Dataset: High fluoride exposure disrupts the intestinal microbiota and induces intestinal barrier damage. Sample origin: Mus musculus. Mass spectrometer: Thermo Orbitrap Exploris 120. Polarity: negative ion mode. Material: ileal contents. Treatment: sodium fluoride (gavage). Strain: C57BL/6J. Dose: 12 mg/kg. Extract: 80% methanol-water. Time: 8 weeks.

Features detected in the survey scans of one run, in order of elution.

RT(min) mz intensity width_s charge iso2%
5.29 437.290 1.7e6 4 1 -
5.29 583.236 7.2e5 2 1 -
5.30 485.289 4.2e5 3 1 -
5.31 639.410 3.3e5 2 1 -
5.31 468.333 4.4e5 2 1 -
5.32 410.176 8.1e5 17 - -
5.32 460.306 6.3e5 3 1 -
5.32 266.103 4.9e5 2 - -
5.33 498.319 1.1e6 3 1 -
5.33 300.123 1.0e6 3 1 -
5.33 325.184 9.5e5 33 - -
5.33 455.246 7.3e5 17 1 -
5.33 425.245 4.5e5 4 1 30
5.33 361.238 4.0e5 3 - -
5.33 457.257 3.2e5 5 - -
5.34 347.198 6.7e5 3 1 32
5.34 411.147 4.8e5 3 1 -
5.35 469.295 1.9e6 2 1 -
5.35 538.187 1.8e6 3 1 11
5.35 497.293 7.8e5 18 1 -
5.35 457.331 5.4e5 3 1 -
5.35 571.236 3.5e5 3 1 -
5.35 101.934 2.1e6 7 - -
5.36 445.295 3.7e5 2 1 -
5.36 517.314 3.7e5 7 1 -
5.36 467.312 6.8e5 36 - -
5.36 479.319 5.2e5 40 - -
5.36 261.116 3.8e5 2 - -
5.36 455.277 3.3e5 2 - -
5.37 279.160 1.1e6 4 1 -
5.37 412.281 8.1e5 2 1 -
5.37 498.190 1.5e6 3 1 -
5.38 434.242 3.8e5 3 - -
5.38 584.320 4.0e5 3 1 -
5.39 578.326 1.6e6 2 1 -
5.39 492.278 5.3e5 8 1 -
5.39 449.326 7.3e5 3 1 -
5.39 249.149 5.7e5 3 - -
5.40 476.278 6.6e5 3 1 -
5.40 495.332 6.4e5 3 1 -
5.40 359.222 2.3e6 8 1 -
5.41 339.165 1.2e6 2 1 -
5.41 564.330 9.2e5 2 1 -
5.41 444.332 8.0e5 2 1 -
5.41 442.291 6.4e5 2 1 -
5.42 469.295 9.8e5 3 1 -
5.42 309.206 8.4e5 3 1 -
5.42 285.207 1.5e6 2 1 -
5.42 447.311 6.7e5 3 1 -
5.42 614.331 5.5e5 3 1 -
5.43 101.934 2.4e6 6 - -
5.43 526.314 1.4e6 3 1 -
5.43 479.300 8.2e5 2 - -
5.43 510.184 8.1e5 3 1 39
5.43 493.316 7.5e5 3 1 -
5.43 537.215 5.1e5 3 1 -
5.43 830.552 4.9e5 2 1 -
5.43 786.403 4.0e5 3 1 -
5.43 520.302 3.6e5 3 1 -
5.43 463.288 3.5e5 42 - -
5.43 628.361 3.5e5 2 1 -
5.43 524.277 1.7e6 3 1 7
5.43 459.272 1.4e6 3 1 -
5.43 509.220 7.3e5 2 1 -
5.43 552.126 7.1e5 3 1 93
5.43 487.306 3.7e5 5 1 -
5.44 491.210 2.2e6 2 1 8
5.44 805.558 1.0e6 2 1 19
5.44 427.261 7.5e5 2 1 36
5.44 554.345 7.4e5 3 1 -
5.44 857.595 5.3e5 3 1 -
5.44 591.135 5.1e5 2 1 -
5.44 87.065 5.0e5 1 - -
5.44 474.262 3.6e5 9 - -
5.44 819.554 3.4e5 2 1 43
5.44 539.215 9.6e5 3 1 41
5.44 781.561 3.7e5 2 1 -
5.45 365.269 4.4e5 2 1 -
5.45 336.225 3.5e5 13 - -
5.45 543.299 3.3e5 12 - -
5.46 612.330 1.6e6 3 1 -
5.47 476.278 2.0e6 3 1 -
5.47 500.278 3.8e5 3 1 -
5.47 335.222 1.6e6 10 - -
5.47 494.360 1.1e6 26 - -
5.47 470.348 3.9e5 2 - -
5.48 311.222 2.5e6 3 1 -
5.48 622.336 8.5e5 3 1 -
5.48 531.332 4.2e5 3 1 -
5.49 371.254 2.0e6 2 1 -
5.49 315.253 1.2e6 2 1 -
5.49 471.180 4.6e5 3 1 -
5.49 636.260 3.3e5 2 1 -
5.49 482.251 1.3e6 11 - -
5.49 449.290 1.1e6 2 1 -
5.49 637.379 5.4e5 2 1 32
5.50 471.311 1.3e6 3 1 -
5.50 193.815 5.2e5 24 - -
5.50 506.257 3.4e5 11 - -
5.50 412.281 3.2e5 2 - -
